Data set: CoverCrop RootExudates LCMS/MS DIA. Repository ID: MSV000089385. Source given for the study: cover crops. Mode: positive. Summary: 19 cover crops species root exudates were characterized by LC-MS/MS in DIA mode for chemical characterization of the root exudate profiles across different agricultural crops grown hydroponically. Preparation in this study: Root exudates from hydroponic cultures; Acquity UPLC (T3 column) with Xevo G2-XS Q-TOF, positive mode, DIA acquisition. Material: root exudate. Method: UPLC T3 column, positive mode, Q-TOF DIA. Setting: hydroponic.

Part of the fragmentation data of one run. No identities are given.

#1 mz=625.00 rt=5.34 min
[91.055, 17.9],[114.092, 23.1],[137.024, 18.7],[199.076, 18.4],[226.160, 44.5],[238.159, 20.3],[255.066, 46.8],[263.126, 22.0],[331.209, 100.0],[367.209, 40.1],[472.256, 44.0],[475.194, 21.7],[563.377, 60.9],[564.380, 17.1]

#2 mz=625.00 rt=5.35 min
[91.054, 26.5],[114.092, 26.1],[137.024, 34.3],[199.076, 36.8],[226.159, 43.9],[238.160, 26.8],[255.066, 88.4],[263.127, 27.8],[331.210, 100.0],[367.209, 47.4],[472.256, 39.5],[505.264, 24.1],[563.378, 60.4],[587.287, 29.9]

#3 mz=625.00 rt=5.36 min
[91.054, 22.4],[114.092, 23.3],[137.024, 35.4],[199.076, 44.5],[226.160, 28.7],[238.159, 25.2],[255.066, 100.0],[331.210, 76.5],[367.210, 35.9],[472.256, 22.4],[505.263, 27.5],[563.377, 52.1],[587.287, 40.2],[619.313, 25.1]

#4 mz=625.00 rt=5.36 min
[91.054, 24.4],[137.024, 32.4],[161.060, 20.8],[181.065, 22.4],[199.075, 41.5],[226.160, 33.3],[238.160, 32.8],[255.066, 100.0],[331.209, 61.4],[367.209, 31.5],[505.261, 24.0],[563.377, 64.3],[587.286, 54.0],[619.312, 33.7]

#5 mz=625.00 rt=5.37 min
[114.092, 26.6],[137.024, 27.6],[161.060, 31.3],[199.076, 42.4],[226.160, 61.5],[238.160, 51.5],[255.066, 100.0],[331.209, 51.7],[367.210, 32.6],[387.200, 35.4],[563.378, 94.5],[587.287, 80.4],[588.291, 30.0],[619.313, 53.2]

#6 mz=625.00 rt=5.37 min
[91.054, 26.2],[114.092, 29.1],[161.061, 41.6],[226.160, 100.0],[238.159, 56.3],[255.066, 73.0],[331.209, 33.0],[367.209, 34.1],[387.199, 49.1],[486.357, 33.0],[563.378, 87.5],[587.287, 81.7],[588.290, 29.0],[619.313, 52.2]

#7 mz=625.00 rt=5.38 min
[91.055, 21.7],[114.092, 25.3],[161.060, 35.4],[226.160, 100.0],[238.160, 41.0],[255.066, 35.9],[367.210, 29.7],[387.199, 44.0],[439.194, 21.9],[486.358, 68.3],[563.378, 46.8],[576.409, 22.0],[587.286, 46.7],[619.313, 31.5]

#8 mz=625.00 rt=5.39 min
[91.054, 16.7],[114.092, 21.1],[161.060, 35.0],[226.160, 78.6],[227.166, 16.5],[238.159, 20.4],[255.066, 22.3],[367.209, 24.8],[387.199, 31.5],[486.358, 100.0],[487.361, 29.6],[563.376, 16.5],[576.409, 16.4],[587.287, 21.9]

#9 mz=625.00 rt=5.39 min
[91.054, 15.0],[114.092, 18.7],[153.019, 15.4],[161.060, 34.9],[226.160, 55.1],[227.166, 12.5],[238.158, 12.8],[255.066, 18.3],[367.209, 20.7],[387.199, 19.2],[451.277, 12.5],[486.358, 100.0],[487.360, 28.1],[576.409, 12.3]

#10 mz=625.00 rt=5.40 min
[91.054, 19.5],[114.092, 26.7],[118.065, 14.2],[153.019, 15.1],[161.060, 43.1],[226.160, 46.3],[228.165, 13.2],[230.191, 13.1],[255.066, 22.3],[367.209, 27.2],[387.200, 14.5],[451.278, 25.7],[486.358, 100.0],[487.361, 30.3]

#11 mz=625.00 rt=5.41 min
[91.054, 31.7],[114.092, 52.6],[119.085, 22.7],[135.082, 21.9],[161.060, 55.5],[226.161, 56.0],[228.166, 26.4],[230.191, 27.4],[255.066, 32.4],[367.209, 50.3],[423.362, 31.7],[451.278, 70.7],[486.357, 100.0],[487.361, 27.4]

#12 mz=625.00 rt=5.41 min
[91.054, 44.3],[114.092, 65.2],[148.075, 38.5],[161.060, 49.9],[166.086, 68.0],[226.159, 64.8],[228.167, 33.1],[230.191, 35.4],[255.066, 34.7],[367.209, 69.4],[423.362, 60.4],[451.278, 100.0],[486.358, 61.3],[494.269, 38.6]

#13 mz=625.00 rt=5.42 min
[91.055, 29.9],[114.091, 45.7],[148.076, 54.9],[161.061, 26.8],[166.086, 100.0],[226.160, 58.0],[230.191, 30.2],[238.160, 27.3],[262.163, 31.1],[309.254, 26.3],[367.209, 47.8],[423.362, 43.9],[451.278, 52.0],[494.270, 42.8]

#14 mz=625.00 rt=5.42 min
[91.055, 17.8],[114.092, 23.4],[148.076, 53.3],[166.086, 100.0],[226.159, 37.1],[228.170, 19.3],[230.190, 19.0],[238.159, 22.8],[248.165, 19.3],[262.162, 21.2],[309.254, 16.6],[367.209, 26.0],[423.362, 20.6],[494.269, 35.6]

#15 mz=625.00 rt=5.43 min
[114.092, 17.4],[148.076, 55.1],[166.086, 100.0],[226.159, 29.0],[228.172, 15.4],[230.191, 14.3],[238.160, 22.4],[248.165, 18.3],[262.163, 16.2],[367.209, 18.6],[385.070, 12.8],[423.362, 15.8],[494.270, 37.6],[494.771, 15.1]

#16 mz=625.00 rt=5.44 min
[91.055, 12.4],[114.092, 15.6],[148.076, 53.1],[166.087, 100.0],[226.159, 24.6],[228.172, 16.3],[230.190, 15.5],[238.160, 24.0],[248.165, 19.1],[271.061, 22.1],[367.209, 19.1],[385.071, 11.5],[423.362, 17.0],[494.269, 28.1]

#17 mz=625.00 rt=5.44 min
[114.092, 18.4],[148.076, 50.7],[166.086, 100.0],[226.159, 25.0],[228.172, 21.0],[230.190, 20.6],[238.159, 28.5],[240.175, 17.5],[248.165, 17.8],[271.061, 46.3],[353.071, 21.2],[367.209, 29.0],[423.362, 32.2],[494.270, 20.0]

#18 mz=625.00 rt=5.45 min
[114.092, 27.3],[148.076, 48.3],[166.086, 94.4],[222.128, 26.6],[226.159, 30.7],[228.173, 31.4],[230.191, 28.9],[238.160, 44.2],[240.175, 51.1],[247.217, 27.0],[271.060, 100.0],[353.072, 32.5],[367.210, 57.5],[423.362, 55.8]

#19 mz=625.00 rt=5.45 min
[114.092, 19.9],[166.086, 31.8],[222.128, 19.1],[226.159, 18.9],[228.173, 22.1],[230.191, 18.0],[238.159, 29.8],[240.175, 45.8],[271.061, 100.0],[292.227, 19.9],[342.189, 19.9],[367.209, 45.4],[423.362, 39.4],[441.373, 18.3]

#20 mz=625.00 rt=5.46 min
[114.092, 15.8],[153.019, 16.1],[215.071, 15.5],[226.159, 17.1],[228.172, 20.8],[238.159, 24.7],[240.175, 36.8],[271.060, 100.0],[292.227, 22.5],[342.188, 22.1],[367.208, 40.2],[423.362, 36.0],[441.372, 18.8],[599.394, 14.8]

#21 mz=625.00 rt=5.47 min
[114.092, 17.1],[215.071, 15.1],[226.160, 19.4],[228.173, 23.1],[238.159, 23.5],[240.175, 29.9],[271.060, 100.0],[272.065, 15.5],[292.227, 16.8],[342.189, 22.6],[367.209, 39.9],[423.362, 39.8],[441.373, 21.3],[599.394, 16.8]

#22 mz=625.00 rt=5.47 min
[114.092, 23.3],[226.160, 29.0],[228.173, 30.7],[238.159, 31.2],[240.175, 29.8],[271.061, 100.0],[342.189, 20.8],[367.209, 57.9],[385.070, 18.5],[423.362, 46.6],[441.372, 23.9],[564.362, 25.2],[577.393, 19.5],[599.393, 19.2]

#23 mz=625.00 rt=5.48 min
[114.092, 37.4],[226.159, 48.0],[228.172, 43.0],[238.159, 44.2],[240.175, 38.9],[271.061, 99.0],[367.209, 100.0],[385.071, 43.8],[423.362, 53.2],[441.373, 26.1],[451.278, 43.1],[549.289, 26.8],[564.362, 59.2],[577.393, 31.1]

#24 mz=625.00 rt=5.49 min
[114.092, 41.1],[226.159, 51.4],[228.171, 41.2],[238.159, 38.1],[240.175, 31.5],[271.061, 50.9],[367.209, 100.0],[385.071, 49.9],[423.362, 37.2],[451.278, 66.3],[519.221, 36.4],[549.289, 37.7],[564.362, 66.5],[577.393, 31.2]

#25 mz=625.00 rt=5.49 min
[91.055, 34.5],[114.092, 47.6],[226.159, 59.0],[228.170, 42.0],[230.190, 39.2],[238.160, 39.0],[367.209, 100.0],[375.236, 35.6],[385.070, 50.4],[451.278, 87.8],[486.357, 74.2],[519.221, 53.1],[549.289, 39.7],[564.362, 63.1]

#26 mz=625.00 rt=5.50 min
[91.055, 39.9],[114.091, 50.6],[226.160, 66.3],[228.171, 45.1],[230.190, 49.6],[238.159, 38.8],[367.209, 84.0],[375.235, 44.0],[385.071, 44.8],[451.278, 77.1],[486.358, 100.0],[516.282, 37.8],[519.219, 47.4],[564.362, 41.2]

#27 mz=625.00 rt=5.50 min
[91.054, 54.2],[105.070, 44.7],[114.091, 67.6],[226.159, 96.1],[228.172, 55.0],[230.190, 67.5],[363.143, 48.4],[367.209, 96.4],[375.235, 56.4],[385.072, 44.6],[451.277, 58.3],[479.152, 44.8],[486.357, 100.0],[516.281, 74.6]

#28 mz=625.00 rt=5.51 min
[91.054, 56.8],[105.070, 43.7],[114.092, 62.8],[226.159, 100.0],[228.171, 50.0],[230.191, 59.4],[238.159, 43.2],[363.143, 49.3],[367.209, 79.4],[375.236, 49.9],[479.152, 56.2],[486.356, 53.2],[516.282, 98.3],[516.784, 44.2]

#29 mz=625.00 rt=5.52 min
[91.054, 44.5],[105.070, 34.0],[114.092, 51.6],[226.159, 70.0],[228.171, 35.0],[230.191, 40.5],[238.160, 34.6],[363.142, 39.6],[367.208, 46.2],[375.234, 35.2],[385.070, 32.5],[479.152, 46.0],[516.282, 100.0],[516.784, 41.7]

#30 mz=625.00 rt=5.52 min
[91.054, 47.3],[105.070, 37.3],[114.092, 54.4],[226.159, 62.4],[230.191, 41.2],[340.190, 51.3],[363.142, 44.2],[367.208, 46.4],[375.235, 42.9],[385.071, 55.6],[431.225, 51.9],[479.152, 55.0],[516.282, 100.0],[516.784, 45.4]
